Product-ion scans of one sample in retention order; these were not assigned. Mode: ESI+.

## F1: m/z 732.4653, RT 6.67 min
m/z,I(rel)
732.4649,100
730.4507,100
674.3884,6
676.4025,5
279.1562,3

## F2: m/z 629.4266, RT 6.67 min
m/z,I(rel)
277.1445,100
203.0714,66
305.1403,37
221.0808,33
379.2125,28
175.0757,27
249.0761,23
249.1488,21
161.0604,20
278.1478,16
351.2201,14
231.0664,12
323.1511,11
204.0744,10
193.0863,10
263.1280,9
293.0655,9
123.0424,8

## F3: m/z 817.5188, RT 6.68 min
m/z,I(rel)
817.5182,100
814.5284,4
761.4543,3
815.5225,2
762.4609,2
255.1235,1
195.0998,1
137.0584,1
123.0418,1
181.0859,1
209.0807,1
645.4066,1
488.2973,1
385.1855,1
269.1373,1
197.0773,1
193.0810,1
279.1553,1

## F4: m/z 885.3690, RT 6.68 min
m/z,I(rel)
119.0862,100
807.3273,83
885.3645,82
123.0423,81
137.0590,72
197.0814,65
767.2865,60
209.0769,52
253.1015,52
689.2406,49
325.1628,48
181.0846,48
195.0981,46
237.1122,45
768.2910,42
255.1219,37
329.1617,36
649.2050,35

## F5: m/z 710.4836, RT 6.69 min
m/z,I(rel)
358.2022,100
284.1286,89
386.1973,69
330.1343,61
376.1405,55
302.1400,52
460.2742,40
256.1333,38
209.0789,28
359.2064,27
374.1255,26
137.0556,26
348.1452,26
432.2766,22
331.1356,22
506.3491,20
123.0421,20
404.2074,20

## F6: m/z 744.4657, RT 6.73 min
m/z,I(rel)
744.4659,100
688.4026,6
690.4185,4
689.4052,2
691.4211,1
614.3316,1
632.3412,1

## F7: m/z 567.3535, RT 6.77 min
m/z,I(rel)
289.1445,100
215.0701,91
233.0822,45
187.0748,44
317.1394,42
261.1486,32
261.0775,27
243.0658,23
173.0595,21
219.0672,18
205.0845,16
217.0862,16
216.0728,15
275.1281,15
290.1491,14
307.0825,13
235.0984,12
279.0866,12

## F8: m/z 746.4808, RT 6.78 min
m/z,I(rel)
744.4653,100
746.4811,65
663.4091,16
688.4048,7
690.4174,5
664.4106,4
123.0417,4
255.1219,3

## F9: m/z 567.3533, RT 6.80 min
m/z,I(rel)
215.0704,100
289.1466,92
187.0758,59
233.0819,59
317.1399,39
123.0426,36
261.1469,32
261.0778,24
209.0788,21
173.0600,20
243.0705,19
216.0755,19
275.1300,19
307.1526,18
191.0710,17
205.0875,17
137.0573,16
235.0958,16

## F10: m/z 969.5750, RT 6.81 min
m/z,I(rel)
663.4085,100
664.4115,46
665.4066,12
329.1589,9
197.0808,4
255.1207,4
137.0562,4
637.4217,4
969.5617,3
325.1634,3
123.0428,3
267.1219,3

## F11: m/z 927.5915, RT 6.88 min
m/z,I(rel)
927.5919,100
407.2414,13
616.3828,11
279.1579,7
219.1236,6
663.4090,5
617.3846,4
266.1486,4
347.2082,3
408.2441,3
151.0737,3
360.2166,2
488.2986,2
664.4088,1
535.3237,1
176.0685,1
291.1493,1
501.2245,1

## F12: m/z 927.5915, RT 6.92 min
m/z,I(rel)
927.5915,100
407.2416,20
616.3816,18
617.3845,6
266.1495,5
219.1236,5
408.2444,5
663.4051,5
279.1581,4
151.0732,3
360.2160,2
347.2072,2
664.4125,2
925.6200,1
409.2466,1
123.0415,1
488.3000,1
618.3886,1

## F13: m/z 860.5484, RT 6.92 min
m/z,I(rel)
860.5492,100
858.5328,9
804.4855,2
805.4894,1

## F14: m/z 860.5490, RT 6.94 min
m/z,I(rel)
860.5490,100
858.5334,10
804.4861,3
805.4888,1

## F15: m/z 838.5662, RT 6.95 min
m/z,I(rel)
402.1558,100
384.1443,52
448.1606,46
458.2185,44
356.1506,35
514.2809,29
420.1663,28
504.2234,25
403.1588,22
374.1605,21
338.1401,20
430.1507,19
440.2083,16
459.2204,14
385.1484,12
476.2295,11
412.2138,11
449.1642,11

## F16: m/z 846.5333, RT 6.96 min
m/z,I(rel)
846.5329,100
844.5729,31
407.2411,31
535.3246,20
266.1496,18
279.1559,15
843.5760,10
123.0404,8
137.0579,8
255.1197,6
151.0721,6
536.3369,6
195.0984,6
209.0773,5
408.2425,5
223.0939,5
181.0843,5
211.0957,4

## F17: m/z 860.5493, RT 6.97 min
m/z,I(rel)
860.5483,100
858.5332,47
804.4848,3
802.4712,2

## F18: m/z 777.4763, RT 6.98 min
m/z,I(rel)
777.4753,100
723.4299,6
721.4117,4
724.4322,2
722.4191,2
209.0810,1
255.1204,1
647.3377,1
321.0949,1
123.0415,1
665.3621,1
649.3487,1
137.0578,1
775.5182,1
197.0765,1
667.3727,1
774.5163,1
433.2243,1

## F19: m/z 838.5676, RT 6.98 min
m/z,I(rel)
402.1559,100
338.1395,73
458.2169,67
384.1453,63
486.2852,51
514.2813,51
356.1512,47
440.2080,44
420.1669,42
412.2140,42
448.1614,38
374.1602,31
459.2229,30
403.1596,28
310.1462,25
588.3564,24
400.1404,23
456.2058,22

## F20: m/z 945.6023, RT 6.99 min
m/z,I(rel)
945.6019,100
942.6082,3
407.2427,3
941.6052,2
488.2934,1
889.5378,1
890.5372,1
943.6059,1
860.5466,1
195.0999,1
253.1068,1
251.1248,1
266.1466,1
779.4918,1
408.2469,1
616.3765,1
267.1216,1
617.3831,1

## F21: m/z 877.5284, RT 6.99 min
m/z,I(rel)
877.5287,100
875.5076,8
874.5301,8
137.0592,6
123.0420,5
122.0967,5
195.0990,5
197.0780,4
181.0833,3
209.0783,3
223.0945,3
255.1192,3
193.0862,3
399.2043,3
425.2249,3
179.0684,3
267.1207,2
283.1184,2

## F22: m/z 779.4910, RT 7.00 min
m/z,I(rel)
779.4909,100
777.4759,57
723.4271,5
721.4153,4
724.4338,2

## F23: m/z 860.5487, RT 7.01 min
m/z,I(rel)
860.5487,100
858.5338,13
804.4872,3
805.4874,1
802.4686,1
123.0422,1
181.0842,1
730.4197,1
137.0573,1
295.1514,1

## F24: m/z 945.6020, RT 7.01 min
m/z,I(rel)
945.6025,100
407.2442,6
942.6123,3
488.2999,2
943.6188,2
889.5461,2
123.0412,2
941.6074,2
237.1114,2
209.0792,2
489.2996,1
211.0923,1
266.1490,1
779.4922,1
253.1047,1
279.1559,1
181.0810,1
777.4807,1

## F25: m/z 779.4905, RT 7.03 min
m/z,I(rel)
779.4908,100
777.4753,43
723.4277,4
721.4141,3
724.4291,2

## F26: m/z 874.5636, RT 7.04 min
m/z,I(rel)
874.5625,100
872.5483,94
816.4855,3

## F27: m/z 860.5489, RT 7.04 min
m/z,I(rel)
860.5477,100
858.5330,23
123.0425,5
279.1575,5
255.1197,4
535.3198,4
209.0781,3
311.1475,3
137.0576,3
197.0790,3
237.1109,3
223.0974,3
211.0918,3
181.0842,3
179.1056,3
499.2520,3
441.2132,3
857.5725,3

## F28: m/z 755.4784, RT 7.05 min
m/z,I(rel)
755.4702,100
257.0813,16
331.1547,10
405.2283,10
359.1500,6
433.2235,6
229.0859,5
507.2970,4
303.1594,4
753.4548,4
699.4053,3
479.3015,3
377.1594,3
349.1657,3
275.0914,3
377.2325,3
332.1576,3
303.0867,2

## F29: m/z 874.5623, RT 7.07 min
m/z,I(rel)
874.5632,100
872.5481,93
816.4860,3

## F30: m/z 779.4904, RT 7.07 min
m/z,I(rel)
779.4910,100
777.4763,12
723.4262,5
724.4359,1
322.1640,1
649.3531,1
123.0427,1
252.1604,1
721.4104,1
137.0579,1
193.0826,1
195.0969,1
181.0842,1
385.1813,1

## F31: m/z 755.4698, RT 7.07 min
m/z,I(rel)
755.4696,100
699.4061,4
257.0811,2
700.4119,2
753.4570,2
331.1542,1
405.2284,1
123.0432,1
359.1522,1
479.3001,1
433.2214,1
229.0861,1
137.0563,1
209.0790,1
275.0918,1
195.1010,1
625.3297,1
181.0820,1

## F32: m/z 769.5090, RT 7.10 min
m/z,I(rel)
333.0975,100
389.1602,67
315.0873,60
445.2221,53
379.1031,53
351.1075,49
287.0912,31
371.1499,29
361.0918,22
435.1663,21
269.0812,21
343.1540,21
305.1025,20
334.1007,19
289.1066,17
463.2332,16
390.1640,16
407.1703,14

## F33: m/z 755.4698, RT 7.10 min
m/z,I(rel)
755.4699,100
699.4085,3
753.4531,3
700.4118,1
123.0428,1
181.0841,1
209.0782,1
137.0576,1
195.0996,1
237.1104,1
255.1216,1
267.1227,1
625.3390,1

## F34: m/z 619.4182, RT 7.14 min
m/z,I(rel)
619.4186,100
617.4031,14
563.3536,4
329.1560,2
123.0413,2
565.3701,2
313.1634,2
193.0827,2
209.0787,1
540.0079,1
197.0793,1
255.1190,1
181.0844,1
561.3417,1
177.0908,1
211.0948,1
237.1103,1
137.0574,1

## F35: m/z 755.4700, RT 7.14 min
m/z,I(rel)
755.4687,100
123.0403,15
137.0574,13
209.0782,10
255.1209,9
181.0833,7
195.0996,7
699.4029,7
399.2021,7
381.1852,7
197.0804,7
439.2263,6
223.0933,6
177.0886,6
237.1115,6
753.3790,6
193.0840,5
209.1172,5

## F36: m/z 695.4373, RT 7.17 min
m/z,I(rel)
269.0817,100
241.0875,40
343.1552,38
287.0941,29
417.2294,28
315.1580,22
123.0410,20
371.1533,19
389.2371,16
361.1644,15
227.0730,14
270.0862,12
325.1578,12
389.1624,12
221.1164,11
693.2169,11
181.0857,11
121.0619,11

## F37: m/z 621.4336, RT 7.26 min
m/z,I(rel)
621.4333,100
619.4280,22
540.0046,3
209.0807,3
197.0791,3
565.3733,3
323.1472,3
237.1110,2
181.0859,2
123.0425,2
195.0974,2
329.1553,2
566.3753,2
191.0676,2
255.1228,2
179.0703,2
221.1141,1
223.0954,1

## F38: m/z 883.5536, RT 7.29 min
m/z,I(rel)
883.5522,100
881.5347,9
881.6265,2
827.4880,2
137.0567,1
828.4833,1
255.1215,1
123.0420,1
295.1535,1
385.1835,1
237.1079,1
211.0928,1
181.0849,1
195.0983,1
209.0805,1

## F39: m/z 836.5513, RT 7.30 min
m/z,I(rel)
836.5518,100
688.4043,21
734.4825,10
586.3402,9
689.4083,8
484.2682,6
660.4124,6
512.2668,6
558.3438,5
762.4841,5
486.2849,4
632.4186,4
735.4860,4
238.1059,4
181.0833,4
468.2743,3
614.3278,3
632.3387,3

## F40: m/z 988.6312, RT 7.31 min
m/z,I(rel)
988.6306,100
986.6152,50
932.5734,2

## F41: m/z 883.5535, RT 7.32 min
m/z,I(rel)
883.5545,100
881.5413,11
881.6295,5
827.4899,2
197.0802,2
137.0570,2
487.2368,2
253.1053,2
123.0407,1
223.0964,1
181.0850,1
421.1157,1
505.2461,1
497.2372,1
561.3055,1
828.4877,1
255.1186,1
357.1715,1

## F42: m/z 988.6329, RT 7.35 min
m/z,I(rel)
988.6339,100
986.6149,11
932.5800,2
933.5665,1
123.0409,1
179.0677,1
253.1093,1
137.0585,1
223.0927,1
197.0786,1
209.0785,1
295.1520,1
327.1429,1
907.5649,1
499.2476,1
341.1578,1
221.1146,1
471.2242,1

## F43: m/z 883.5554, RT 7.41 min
m/z,I(rel)
883.5554,100
459.2394,3
385.1704,3
487.2328,2
827.4965,2
561.3047,2
881.5396,2
329.1051,1
123.0432,1
828.4937,1
635.3835,1
533.3140,1
403.1756,1
197.0802,1
431.1684,1
515.3015,1
505.2453,1
460.2445,1

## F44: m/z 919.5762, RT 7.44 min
m/z,I(rel)
919.5757,100
863.5123,2
864.5170,1

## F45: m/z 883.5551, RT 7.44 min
m/z,I(rel)
883.5547,100
881.5410,3
827.4921,2
828.4958,2
237.1096,1
385.1689,1
123.0418,1

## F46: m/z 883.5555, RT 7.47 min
m/z,I(rel)
883.5541,100
881.5382,4
827.4993,3
123.0425,2
181.0840,2
137.0594,1
295.1545,1
335.1880,1
828.5019,1
239.0880,1
881.6312,1
381.1889,1
455.2302,1
397.1848,1
267.1228,1
482.2337,1
209.0786,1
327.1447,1

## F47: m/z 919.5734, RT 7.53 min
m/z,I(rel)
919.5731,100
863.5141,2
864.5115,1

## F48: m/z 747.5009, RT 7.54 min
m/z,I(rel)
747.5005,100
745.4860,13
691.4375,3
692.4424,1
181.0836,1
255.1206,1
123.0414,1
329.1594,1
387.1930,1
137.0578,1
279.1565,1
693.4433,1
183.0648,1
209.0820,1
385.1855,1
237.1115,1
223.1001,1
197.0798,1

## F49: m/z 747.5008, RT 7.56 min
m/z,I(rel)
747.5010,100
745.4872,10
691.4338,3
137.0588,2
123.0420,2
693.4484,2
195.0994,1
692.4435,1
255.1207,1
197.0802,1
387.2032,1
443.2285,1
329.1562,1
385.1838,1
209.0782,1
181.0828,1
694.4573,1
253.1052,1

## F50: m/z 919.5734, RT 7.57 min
m/z,I(rel)
919.5727,100
123.0431,3
255.1186,3
917.6028,3
197.0790,2
863.5070,2
223.0948,2
295.1497,2
209.0779,2
341.1559,2
789.4414,2
917.7081,2
181.0824,1
499.2540,1
471.2214,1
443.2244,1
177.0896,1
425.2226,1

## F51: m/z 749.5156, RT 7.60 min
m/z,I(rel)
749.5153,100
747.5003,41
693.4555,3
746.4891,2
123.0420,2
181.0842,2
691.4380,1
137.0576,1
211.0968,1
694.4539,1

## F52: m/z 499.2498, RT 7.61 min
m/z,I(rel)
123.0418,100
181.0837,68
137.0571,58
237.1097,54
177.0892,50
197.0795,50
295.1504,48
209.0799,39
267.1230,39
235.1306,36
193.0836,34
195.0992,33
179.0686,31
251.1243,31
163.0707,30
183.0642,30
223.0965,25
369.1895,25

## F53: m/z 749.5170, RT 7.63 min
m/z,I(rel)
749.5177,100
747.5022,18
693.4548,3
123.0422,2
694.4553,1
237.1093,1
137.0569,1
691.4333,1
387.2000,1
181.0853,1
211.0947,1
747.4124,1
255.1201,1
369.1839,1
253.1067,1
619.3808,1
195.1005,1
311.1459,1

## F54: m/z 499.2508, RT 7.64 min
m/z,I(rel)
123.0426,100
237.1117,90
181.0850,77
193.0842,58
197.0795,49
295.1504,49
137.0575,47
235.1309,46
253.1054,45
195.0992,44
255.1208,41
223.0938,41
309.1692,38
179.0686,37
367.1732,37
499.2518,36
209.0798,31
239.0906,28

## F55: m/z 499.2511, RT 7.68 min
m/z,I(rel)
181.0846,100
123.0423,90
255.1203,61
195.0997,55
237.1104,55
137.0580,50
197.0788,41
223.0933,37
267.1203,36
235.1320,34
177.0892,33
295.1546,31
251.1302,29
193.0839,29
179.1056,23
277.1441,23
253.1062,21
163.0737,20

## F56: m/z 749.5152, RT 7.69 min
m/z,I(rel)
749.5157,100
747.4998,13
693.4582,4
237.1107,2
255.1215,2
123.0413,2
181.0860,2
251.0892,2
387.1994,2
197.0777,2
193.0838,1
694.4525,1
329.1575,1
137.0585,1
195.0981,1
271.1108,1
209.0800,1
385.1822,1

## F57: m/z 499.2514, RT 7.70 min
m/z,I(rel)
123.0419,100
181.0835,63
237.1109,63
197.0793,44
137.0589,42
195.0989,40
121.0641,37
295.1500,36
255.1198,36
223.0965,35
179.0687,34
193.0844,31
183.0634,30
267.1158,26
251.1274,25
209.0765,23
253.1044,23
497.2388,20

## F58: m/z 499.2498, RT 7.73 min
m/z,I(rel)
181.0842,100
123.0407,100
237.1100,74
255.1203,53
195.0985,53
197.0786,37
193.0832,36
137.0567,33
177.0883,32
295.1521,31
251.1257,30
179.1041,29
223.0932,27
267.1199,27
369.1875,26
183.0628,26
235.1315,25
179.0649,25

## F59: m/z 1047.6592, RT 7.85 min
m/z,I(rel)
1047.6588,100
991.5961,1
123.0426,1
209.0811,1
992.5865,1
181.0807,1
255.1227,1
293.1725,1
267.1212,1
555.2742,1

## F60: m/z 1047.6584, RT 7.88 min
m/z,I(rel)
1047.6580,100
123.0416,2
991.5959,1
385.1782,1
239.1178,1
195.0973,1
237.1072,1
295.1111,1
379.1660,1
487.2371,1
443.2256,1
197.0802,1
397.2221,1
575.2731,1
374.1935,1
437.2443,1
631.2931,1
467.2587,1

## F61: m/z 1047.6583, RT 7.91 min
m/z,I(rel)
1047.6567,100
183.0632,1
991.6057,1
341.1613,1
1045.5179,1
123.0431,1
992.5977,1
239.0920,1
215.0245,1
500.2632,1
1045.5695,1
163.0753,1
195.1018,1
351.1647,1
525.2312,1
122.0953,1
255.1257,1
325.1634,1

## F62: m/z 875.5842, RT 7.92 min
m/z,I(rel)
875.5845,100
873.5682,14
123.0427,3
255.1192,3
197.0804,2
237.1084,2
209.0779,2
819.5195,2
820.5182,2
221.1187,2
195.0994,2
137.0581,2
385.1891,2
515.2428,1
239.0914,1
253.1051,1
443.2218,1
471.2228,1

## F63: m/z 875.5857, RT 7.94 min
m/z,I(rel)
875.5844,100
873.5684,13
819.5217,3
123.0431,2
237.1075,2
195.1019,1
820.5184,1
459.2227,1
255.1207,1
197.0770,1
399.1998,1
211.0962,1
461.2294,1
179.0688,1
137.0601,1
439.2259,1
873.4654,1
403.1972,1

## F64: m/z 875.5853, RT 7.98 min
m/z,I(rel)
875.5868,100
873.5731,8
123.0417,2
819.5271,2
195.0982,2
253.1093,2
237.1092,2
197.0801,2
269.1363,1
255.1196,1
181.0841,1
325.1612,1
327.1771,1
443.2265,1
267.1232,1
459.2216,1
137.0559,1
501.2714,1

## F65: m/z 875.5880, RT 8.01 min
m/z,I(rel)
875.5856,100
873.5710,13
181.0838,4
255.1215,3
137.0581,3
123.0425,3
197.0798,3
385.1917,2
295.1522,2
819.5247,2
195.0975,2
211.0934,2
443.2249,2
425.2179,2
253.1039,2
471.2242,2
822.5438,2
209.0775,2

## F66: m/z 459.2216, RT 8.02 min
m/z,I(rel)
457.3516,100
123.0427,41
197.0809,25
255.1207,24
137.0586,22
183.0626,19
195.1001,18
269.1378,18
459.2227,13
181.0864,13
121.0637,12
209.0794,12
179.0671,12
457.2375,10
165.0508,10
253.1424,10
295.1503,10
237.1101,9

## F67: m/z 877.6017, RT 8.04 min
m/z,I(rel)
877.6022,100
875.5878,34
821.5394,3
874.5788,3
873.5707,2
123.0438,2
237.1107,2
197.0786,2
193.0848,2
195.0980,2
255.1209,2
455.2252,1
223.0976,1
239.1256,1
221.1158,1
137.0562,1
181.0842,1
875.4570,1

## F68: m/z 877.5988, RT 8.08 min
m/z,I(rel)
877.5992,100
875.5849,22
123.0418,4
821.5389,2
195.1017,2
137.0581,2
443.2257,2
255.1216,2
181.0836,2
251.1332,1
501.2438,1
295.1519,1
875.4424,1
385.1867,1
183.0621,1
369.1895,1
164.0859,1
237.1413,1

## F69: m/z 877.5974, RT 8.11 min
m/z,I(rel)
877.5966,100
875.5814,16
123.0417,3
821.5381,3
137.0575,3
197.0782,3
255.1186,2
195.0989,2
181.0843,2
443.2274,2
457.1975,2
209.0754,2
295.1530,2
311.1441,2
251.1277,1
501.2371,1
269.1376,1
271.1203,1

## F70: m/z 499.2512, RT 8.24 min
m/z,I(rel)
123.0421,100
181.0851,72
237.1090,58
209.0768,50
295.1515,44
137.0587,43
195.0992,40
255.1234,31
197.0822,28
121.0612,27
179.1049,27
253.1072,27
183.0609,25
369.1866,25
179.0672,25
177.0910,25
235.1331,23
283.1160,22

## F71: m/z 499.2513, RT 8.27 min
m/z,I(rel)
123.0423,100
181.0844,93
255.1202,83
237.1106,80
195.1009,65
137.0582,63
183.0628,58
209.0781,49
197.0775,48
499.2537,45
179.1061,44
193.0828,44
251.1273,35
223.0930,34
369.1891,31
125.0215,31
139.0713,30
295.1497,29

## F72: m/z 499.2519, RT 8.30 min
m/z,I(rel)
123.0418,100
181.0860,80
195.1005,66
255.1190,64
237.1103,62
137.0567,58
197.0790,56
267.1190,53
499.2527,53
179.1071,45
497.2733,41
295.1562,37
251.1263,36
369.1900,34
209.0775,33
309.1679,33
235.1314,33
179.0700,32

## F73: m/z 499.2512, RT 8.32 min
m/z,I(rel)
123.0418,100
181.0837,75
255.1215,74
237.1100,56
179.1039,52
267.1186,48
195.0995,47
223.0967,46
309.1676,36
209.0792,36
193.0831,32
177.0881,31
499.2517,30
221.1177,29
121.0630,28
235.1313,28
197.0804,28
311.1445,28

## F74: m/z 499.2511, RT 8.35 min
m/z,I(rel)
123.0424,100
195.0999,62
181.0845,59
255.1195,57
295.1562,44
237.1103,42
137.0586,39
177.0908,36
193.0842,34
223.0935,33
197.0780,31
221.1171,30
209.0772,30
267.1182,28
325.1635,26
183.0644,25
253.1068,25
499.2506,24

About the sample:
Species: ChrysosporiumMerdarium
Acquired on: impact HD
Study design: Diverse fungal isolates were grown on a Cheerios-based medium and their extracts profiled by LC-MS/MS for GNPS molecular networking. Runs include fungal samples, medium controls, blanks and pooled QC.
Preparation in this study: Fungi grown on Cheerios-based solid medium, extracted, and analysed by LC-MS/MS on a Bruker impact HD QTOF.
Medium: Cheerios-based medium
Material: fungal culture extract
Data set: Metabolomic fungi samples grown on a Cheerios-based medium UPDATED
